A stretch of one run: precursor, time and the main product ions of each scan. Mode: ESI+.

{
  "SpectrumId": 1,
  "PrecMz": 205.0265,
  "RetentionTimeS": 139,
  "mz_array": [84.9603, 98.9868, 144.9937, 163.0031, 135.0082, 102.9714, 181.0131, 174.9863, 116.9957, 130.0659, 125.0244, 120.9828],
  "intensity_array": [100, 56, 29, 27, 23, 17, 15, 13, 12, 9, 5, 5]
}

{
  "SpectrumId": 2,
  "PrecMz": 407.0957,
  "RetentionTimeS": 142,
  "mz_array": [231.0648, 199.0295, 262.9916, 305.0140, 323.0224, 217.0403, 181.0209, 244.9834, 163.0090, 241.0511, 281.0057, 243.0670, 149.0616, 232.0673],
  "intensity_array": [100, 54, 47, 40, 37, 32, 30, 27, 24, 22, 22, 18, 18, 16]
}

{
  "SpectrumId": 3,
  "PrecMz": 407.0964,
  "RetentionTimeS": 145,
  "mz_array": [231.0647, 199.0284, 305.0154, 262.9911, 281.0046, 181.0200, 217.0393, 241.0517, 232.0659, 149.0603, 129.1032, 163.0085, 123.0452, 283.0513],
  "intensity_array": [100, 23, 22, 20, 14, 14, 13, 13, 12, 12, 12, 11, 10, 9]
}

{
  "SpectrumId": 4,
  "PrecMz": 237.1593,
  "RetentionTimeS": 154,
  "mz_array": [237.1594, 144.0452, 234.9487, 148.1150, 130.0648, 91.0553, 98.9774, 198.9321, 175.1244, 216.9417, 147.0454, 179.0037, 105.0361, 136.0777],
  "intensity_array": [100, 19, 18, 13, 13, 10, 7, 7, 7, 7, 6, 6, 6, 6]
}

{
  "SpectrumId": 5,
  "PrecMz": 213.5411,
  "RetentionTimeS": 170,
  "mz_array": [130.0664, 98.9756, 84.9609, 206.0521, 134.9985, 114.0907, 116.9892, 188.0392, 105.0704, 135.0800, 117.0701],
  "intensity_array": [100, 24, 13, 7, 7, 7, 6, 5, 5, 5, 4]
}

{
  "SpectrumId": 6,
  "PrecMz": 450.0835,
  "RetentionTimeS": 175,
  "mz_array": [195.1400, 268.0498, 205.0144, 196.1452, 177.1285, 135.1175, 187.0038, 232.0296, 292.0487, 250.0412, 213.1516, 302.0342, 310.0714, 251.0222],
  "intensity_array": [100, 24, 24, 17, 14, 13, 13, 11, 11, 9, 9, 8, 8, 7]
}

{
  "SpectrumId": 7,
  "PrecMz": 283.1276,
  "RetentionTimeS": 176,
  "mz_array": [109.0654, 130.0510, 137.0612, 223.9717, 225.9705, 143.0742, 117.0582, 84.0446, 110.0706, 145.0538, 158.0834, 154.0867, 169.0556, 267.9825],
  "intensity_array": [100, 42, 32, 29, 22, 22, 21, 18, 12, 10, 9, 8, 7, 7]
}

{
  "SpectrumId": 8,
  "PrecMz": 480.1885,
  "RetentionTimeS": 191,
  "mz_array": [203.0720, 304.1565, 204.0763, 305.1609, 480.1879, 137.0607, 197.0832, 175.0770, 267.1245, 306.1616, 478.1711, 143.0509, 235.0990, 245.0817],
  "intensity_array": [100, 71, 16, 15, 7, 6, 6, 4, 3, 2, 2, 2, 2, 2]
}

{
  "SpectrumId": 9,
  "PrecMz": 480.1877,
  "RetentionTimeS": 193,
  "mz_array": [203.0720, 304.1563, 197.0830, 204.0756, 305.1592, 137.0602, 175.0766, 267.1243, 480.1873, 171.0462, 235.1001, 198.0850, 306.1700, 205.0812],
  "intensity_array": [100, 66, 16, 14, 13, 7, 5, 5, 5, 3, 3, 2, 2, 2]
}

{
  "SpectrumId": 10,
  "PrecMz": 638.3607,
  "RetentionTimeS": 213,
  "mz_array": [293.1494, 369.1529, 294.1529, 232.0944, 145.0620, 313.1443, 214.0830, 193.1213, 543.3273, 159.1147, 370.1567, 175.1204, 331.1632, 285.1571],
  "intensity_array": [100, 26, 13, 10, 7, 6, 6, 6, 5, 4, 4, 4, 3, 3]
}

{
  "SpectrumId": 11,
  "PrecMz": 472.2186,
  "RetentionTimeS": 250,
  "mz_array": [165.0929, 215.0721, 289.1367, 166.0962, 295.1880, 348.1122, 293.2088, 261.1485, 112.0765, 271.1236, 300.1604, 313.0977, 107.0849, 232.9994],
  "intensity_array": [100, 21, 21, 18, 16, 16, 13, 12, 12, 11, 10, 10, 10, 8]
}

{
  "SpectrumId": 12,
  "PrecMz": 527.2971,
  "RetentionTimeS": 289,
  "mz_array": [255.2121, 273.2236, 274.2262, 256.2168, 141.0184, 215.1808, 145.1007, 135.1182, 161.1355, 173.1354, 291.2335, 147.1165, 159.1213, 199.1511],
  "intensity_array": [100, 47, 16, 15, 11, 9, 8, 7, 6, 6, 6, 6, 5, 4]
}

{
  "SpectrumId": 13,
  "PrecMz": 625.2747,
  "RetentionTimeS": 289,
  "mz_array": [622.0289, 623.0324, 583.2543, 540.0075, 414.3007, 477.9901, 558.0168, 233.0101, 584.2587, 381.3156, 541.2339, 251.0201, 463.2038, 475.9935],
  "intensity_array": [100, 24, 15, 14, 7, 5, 5, 5, 5, 4, 4, 3, 3, 3]
}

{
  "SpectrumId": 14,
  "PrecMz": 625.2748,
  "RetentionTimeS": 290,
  "mz_array": [622.0289, 623.0311, 583.2552, 540.0063, 233.0096, 584.2583, 477.9909, 541.2321, 558.0175, 414.3022, 251.0198, 463.2017, 565.2417, 455.9881],
  "intensity_array": [100, 25, 16, 12, 7, 6, 5, 4, 4, 4, 4, 3, 3, 3]
}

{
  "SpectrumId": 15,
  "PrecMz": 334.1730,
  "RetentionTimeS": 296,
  "mz_array": [149.0616, 250.9411, 214.9207, 232.9286, 105.0341, 158.9299, 150.0651, 222.9464, 176.9386, 204.9352, 194.9526, 268.9529, 186.9249, 84.9591],
  "intensity_array": [100, 69, 34, 32, 27, 15, 14, 13, 12, 11, 9, 9, 9, 9]
}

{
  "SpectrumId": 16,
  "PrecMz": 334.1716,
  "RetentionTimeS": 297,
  "mz_array": [149.0610, 250.9404, 232.9283, 105.0341, 158.9292, 214.9178, 176.9398, 186.9239, 222.9457, 150.0635, 84.9586, 194.9487, 204.9330, 268.9513],
  "intensity_array": [100, 56, 41, 31, 25, 20, 19, 16, 16, 13, 12, 12, 10, 9]
}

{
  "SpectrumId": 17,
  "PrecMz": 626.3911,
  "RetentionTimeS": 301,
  "mz_array": [623.0317, 415.3222, 433.3333, 397.3130, 624.0358, 416.3282, 434.3376, 398.3133, 379.3022, 541.0075, 455.3132, 141.0205, 622.0267, 559.0199],
  "intensity_array": [100, 67, 39, 28, 25, 22, 17, 10, 9, 8, 7, 6, 6, 5]
}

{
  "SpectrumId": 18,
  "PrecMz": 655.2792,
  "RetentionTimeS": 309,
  "mz_array": [655.2777, 653.3306, 596.2719, 518.3203, 347.2385, 337.1017, 570.2402, 612.2680, 552.2402, 472.2763],
  "intensity_array": [100, 4, 4, 3, 3, 2, 2, 2, 2, 2]
}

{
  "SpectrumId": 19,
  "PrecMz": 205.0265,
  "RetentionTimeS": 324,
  "mz_array": [84.9604, 98.9869, 116.9977, 135.0097, 163.0046, 102.9701, 144.9932, 181.0140, 120.9820, 153.0161],
  "intensity_array": [100, 60, 30, 26, 19, 17, 16, 11, 6, 5]
}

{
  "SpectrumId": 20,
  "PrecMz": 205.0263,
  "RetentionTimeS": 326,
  "mz_array": [84.9600, 98.9874, 116.9973, 144.9936, 102.9707, 135.0090, 163.0040, 120.9814, 153.0217, 181.0156, 138.9944],
  "intensity_array": [100, 57, 30, 21, 20, 15, 13, 11, 8, 6, 5]
}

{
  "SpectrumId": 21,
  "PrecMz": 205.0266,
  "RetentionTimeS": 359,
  "mz_array": [84.9602, 98.9876, 116.9981, 144.9934, 135.0085, 163.0047, 102.9724, 181.0146, 153.0198, 120.9823],
  "intensity_array": [100, 41, 30, 29, 22, 17, 16, 14, 8, 5]
}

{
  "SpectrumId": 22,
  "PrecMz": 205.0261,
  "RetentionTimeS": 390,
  "mz_array": [84.9602, 98.9867, 116.9967, 144.9932, 102.9714, 163.0055, 135.0075, 120.9810, 153.0181, 181.0140, 138.9892],
  "intensity_array": [100, 52, 39, 37, 26, 25, 16, 12, 12, 10, 5]
}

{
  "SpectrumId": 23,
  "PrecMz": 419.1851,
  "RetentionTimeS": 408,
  "mz_array": [419.1836, 146.9812, 321.1460, 312.8811, 285.1108, 221.0583, 320.9047],
  "intensity_array": [100, 10, 10, 8, 8, 6, 6]
}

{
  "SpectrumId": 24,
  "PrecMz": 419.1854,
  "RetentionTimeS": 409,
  "mz_array": [419.1837, 321.1435, 342.8850],
  "intensity_array": [100, 12, 5]
}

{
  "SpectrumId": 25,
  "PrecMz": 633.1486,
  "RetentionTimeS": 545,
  "mz_array": [337.1058, 338.1078, 633.1525, 226.9528, 158.9661, 240.9186],
  "intensity_array": [100, 20, 19, 16, 8, 2]
}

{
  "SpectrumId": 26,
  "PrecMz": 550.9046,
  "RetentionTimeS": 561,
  "mz_array": [240.9218, 390.8510],
  "intensity_array": [100, 72]
}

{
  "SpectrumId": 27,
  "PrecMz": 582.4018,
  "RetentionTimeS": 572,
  "mz_array": [582.4042, 240.9182, 330.8884, 308.9083, 173.1558, 90.9778, 348.9003, 226.9554, 280.9136, 422.8364, 312.8801, 158.9679, 322.8637, 400.8470],
  "intensity_array": [100, 8, 7, 6, 6, 5, 4, 4, 4, 4, 3, 3, 3, 3]
}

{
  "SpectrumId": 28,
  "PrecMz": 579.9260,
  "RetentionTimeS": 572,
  "mz_array": [330.8902, 173.1562, 348.8995, 158.9679, 308.9077, 240.9205, 398.8758, 577.4083, 382.8335, 312.8795, 400.8416, 418.8152, 322.8658],
  "intensity_array": [100, 69, 57, 56, 54, 51, 44, 40, 37, 36, 35, 30, 29]
}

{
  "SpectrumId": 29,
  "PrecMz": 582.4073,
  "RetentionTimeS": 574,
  "mz_array": [582.4027, 330.8900, 240.9198, 308.9038, 398.8782, 173.1551, 322.8680, 184.8900, 376.8936, 312.8770],
  "intensity_array": [100, 11, 8, 7, 6, 6, 5, 4, 4, 3]
}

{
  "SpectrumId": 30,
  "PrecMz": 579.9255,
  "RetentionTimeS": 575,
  "mz_array": [240.9226, 330.8956, 308.9077, 348.8988, 322.8618, 226.9499, 382.8360, 158.9631, 90.9770],
  "intensity_array": [100, 93, 72, 56, 53, 47, 39, 37, 36]
}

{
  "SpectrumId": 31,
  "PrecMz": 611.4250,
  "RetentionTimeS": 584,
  "mz_array": [611.4252, 173.1566, 216.9249, 226.9536, 158.9628, 390.8601, 344.8172, 132.9874],
  "intensity_array": [100, 6, 5, 5, 4, 3, 3, 2]
}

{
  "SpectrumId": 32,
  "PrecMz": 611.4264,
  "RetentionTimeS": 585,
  "mz_array": [611.4260, 226.9559, 158.9631, 135.0034, 200.9503, 115.1125, 117.0950, 90.9779, 149.0178, 173.1542, 402.8141],
  "intensity_array": [100, 4, 3, 3, 2, 2, 2, 2, 2, 2, 2]
}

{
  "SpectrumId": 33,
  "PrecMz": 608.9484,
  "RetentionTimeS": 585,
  "mz_array": [173.1568, 115.1130, 158.9655, 265.9627, 129.9879, 226.9552],
  "intensity_array": [100, 61, 60, 58, 50, 49]
}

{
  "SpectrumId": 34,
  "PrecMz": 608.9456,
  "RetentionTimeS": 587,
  "mz_array": [226.9521, 158.9661, 129.9878, 200.9521, 265.9646, 322.8687, 90.9771, 135.0055, 173.1545, 115.1126, 337.1060, 197.9759, 231.1973, 422.8272],
  "intensity_array": [100, 96, 91, 77, 70, 55, 51, 47, 46, 41, 41, 36, 32, 30]
}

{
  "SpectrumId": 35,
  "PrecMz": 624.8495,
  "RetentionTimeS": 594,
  "mz_array": [622.0290, 623.0290, 226.9549, 540.0081, 216.9246, 477.9876, 158.9668, 621.4156, 475.9908, 455.9869, 558.0170, 218.9213, 415.9738, 622.4320],
  "intensity_array": [100, 13, 11, 10, 6, 4, 4, 3, 3, 2, 2, 2, 2, 2]
}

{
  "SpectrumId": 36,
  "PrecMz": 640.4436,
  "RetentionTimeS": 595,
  "mz_array": [640.4445, 322.8669, 458.8413, 216.9254, 390.8474, 173.1544, 308.9088, 158.9614, 226.9512, 115.1137, 338.8710, 412.8285, 480.8264, 430.8483],
  "intensity_array": [100, 7, 6, 5, 5, 5, 5, 4, 4, 4, 4, 4, 4, 3]
}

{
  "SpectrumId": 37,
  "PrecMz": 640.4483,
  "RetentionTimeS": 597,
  "mz_array": [640.4442, 226.9522, 390.8593, 173.1556, 158.9660, 322.8718, 338.8728, 362.8622, 330.8932, 388.8461, 458.8415, 115.1134, 480.8246, 368.8663],
  "intensity_array": [100, 6, 5, 5, 4, 4, 4, 3, 3, 3, 3, 3, 3, 2]
}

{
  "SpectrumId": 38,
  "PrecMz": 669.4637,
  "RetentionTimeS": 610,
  "mz_array": [669.4677, 226.9540, 158.9664, 216.9237, 265.9666, 173.1555, 115.1116],
  "intensity_array": [100, 21, 13, 6, 6, 4, 4]
}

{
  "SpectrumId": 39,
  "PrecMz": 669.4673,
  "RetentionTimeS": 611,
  "mz_array": [669.4690, 226.9526, 158.9653, 265.9635, 90.9781, 115.1136, 129.9882, 362.9256, 173.1555, 352.8318],
  "intensity_array": [100, 18, 11, 6, 5, 5, 4, 4, 3, 3]
}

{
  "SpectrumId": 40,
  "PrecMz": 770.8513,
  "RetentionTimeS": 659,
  "mz_array": [226.9530, 362.9285, 158.9678, 430.9142, 294.9422, 90.9763, 216.9265, 265.9652, 256.9668, 135.0062, 228.9549, 498.9133, 304.9728],
  "intensity_array": [100, 22, 19, 9, 8, 5, 3, 3, 2, 2, 2, 2, 2]
}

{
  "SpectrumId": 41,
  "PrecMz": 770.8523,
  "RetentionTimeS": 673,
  "mz_array": [226.9533, 362.9289, 430.9134, 158.9667, 294.9399, 90.9777, 227.9566, 265.9711, 363.9297, 120.9888, 216.9234, 498.9040, 566.8901, 163.0358],
  "intensity_array": [100, 24, 17, 14, 10, 4, 4, 3, 3, 3, 3, 2, 2, 2]
}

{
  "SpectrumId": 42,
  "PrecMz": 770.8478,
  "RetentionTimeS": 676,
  "mz_array": [226.9528, 158.9660, 362.9258, 430.9176, 294.9410, 90.9757, 265.9641, 498.9049, 256.9633, 227.9617, 120.9880, 299.0110, 431.9190, 228.9555],
  "intensity_array": [100, 22, 21, 11, 6, 6, 4, 4, 2, 2, 2, 2, 2, 2]
}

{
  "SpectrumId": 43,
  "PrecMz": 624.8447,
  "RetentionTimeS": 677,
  "mz_array": [622.0273, 226.9529, 216.9229, 158.9651, 623.0303, 540.0062, 218.9218, 90.9773, 621.4214, 477.9969, 558.0167, 352.9014, 393.9728, 129.9872],
  "intensity_array": [100, 52, 24, 22, 20, 13, 9, 9, 6, 6, 5, 5, 4, 4]
}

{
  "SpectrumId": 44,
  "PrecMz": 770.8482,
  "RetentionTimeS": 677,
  "mz_array": [226.9528, 362.9250, 430.9121, 158.9655, 294.9398, 227.9568, 90.9775, 265.9614, 129.9888, 216.9231, 256.9597, 362.8745, 498.9125, 228.9562],
  "intensity_array": [100, 20, 13, 13, 7, 5, 4, 3, 3, 3, 2, 2, 2, 2]
}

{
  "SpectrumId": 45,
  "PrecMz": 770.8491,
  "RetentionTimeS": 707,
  "mz_array": [226.9534, 362.9284, 158.9657, 430.9161, 294.9412, 90.9772, 227.9566, 265.9614, 498.9057, 256.9622, 363.9284, 295.9750, 299.0126, 216.9263],
  "intensity_array": [100, 24, 18, 16, 11, 5, 4, 4, 3, 3, 3, 2, 2, 2]
}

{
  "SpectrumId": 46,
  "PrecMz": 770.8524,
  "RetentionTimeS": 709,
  "mz_array": [226.9533, 362.9291, 158.9662, 430.9170, 90.9776, 294.9438, 227.9579, 256.9661, 265.9670, 363.9280, 498.9037, 129.9870, 431.9221, 270.9788],
  "intensity_array": [100, 25, 18, 17, 8, 7, 6, 3, 3, 2, 2, 2, 2, 2]
}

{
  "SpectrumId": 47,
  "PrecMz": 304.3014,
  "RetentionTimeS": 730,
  "mz_array": [304.3026, 80.0502],
  "intensity_array": [100, 19]
}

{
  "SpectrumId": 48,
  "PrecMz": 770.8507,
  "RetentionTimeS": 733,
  "mz_array": [226.9533, 362.9275, 158.9664, 430.9176, 288.9241, 90.9778, 227.9549, 294.9388, 363.9302, 424.8991, 350.8930, 216.9260, 418.8845, 306.9033],
  "intensity_array": [100, 19, 18, 13, 11, 7, 5, 4, 3, 3, 2, 2, 2, 2]
}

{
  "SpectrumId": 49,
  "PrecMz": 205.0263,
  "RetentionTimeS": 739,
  "mz_array": [84.9604, 98.9873, 144.9934, 116.9979, 163.0040, 135.0089, 102.9706, 153.0193, 181.0164, 120.9818, 116.9729, 133.9727, 132.9720, 135.9749],
  "intensity_array": [100, 50, 29, 28, 26, 23, 16, 11, 10, 6, 4, 3, 2, 2]
}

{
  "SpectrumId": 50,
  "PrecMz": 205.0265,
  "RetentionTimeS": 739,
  "mz_array": [84.9604, 98.9873, 163.0036, 116.9987, 144.9930, 135.0092, 102.9707, 181.0149, 153.0185, 120.9814, 56.9662, 138.9940, 81.9609, 136.9848],
  "intensity_array": [100, 51, 23, 22, 21, 21, 19, 9, 9, 7, 3, 2, 2, 2]
}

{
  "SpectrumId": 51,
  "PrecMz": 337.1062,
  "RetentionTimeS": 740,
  "mz_array": [250.9407, 232.9301, 214.9193, 158.9299, 176.9402, 222.9458, 204.9349, 194.9506, 186.9235, 268.9515, 84.9604, 337.1064, 140.9163, 233.9330],
  "intensity_array": [100, 60, 41, 33, 26, 24, 22, 19, 18, 12, 11, 11, 5, 4]
}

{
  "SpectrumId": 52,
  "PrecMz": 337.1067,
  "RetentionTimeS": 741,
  "mz_array": [250.9401, 232.9301, 214.9198, 158.9290, 222.9467, 176.9409, 186.9236, 194.9512, 204.9346, 84.9601, 268.9526, 337.1031, 140.9197, 102.9717],
  "intensity_array": [100, 71, 46, 36, 23, 19, 18, 18, 18, 17, 11, 8, 7, 6]
}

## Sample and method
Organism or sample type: Homo sapiens
Acquired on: impact
Method: C18 RP-UHPLC, positive mode, Bruker Maxis Impact
Material: Urine
Clinical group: type 1 diabetes
Study: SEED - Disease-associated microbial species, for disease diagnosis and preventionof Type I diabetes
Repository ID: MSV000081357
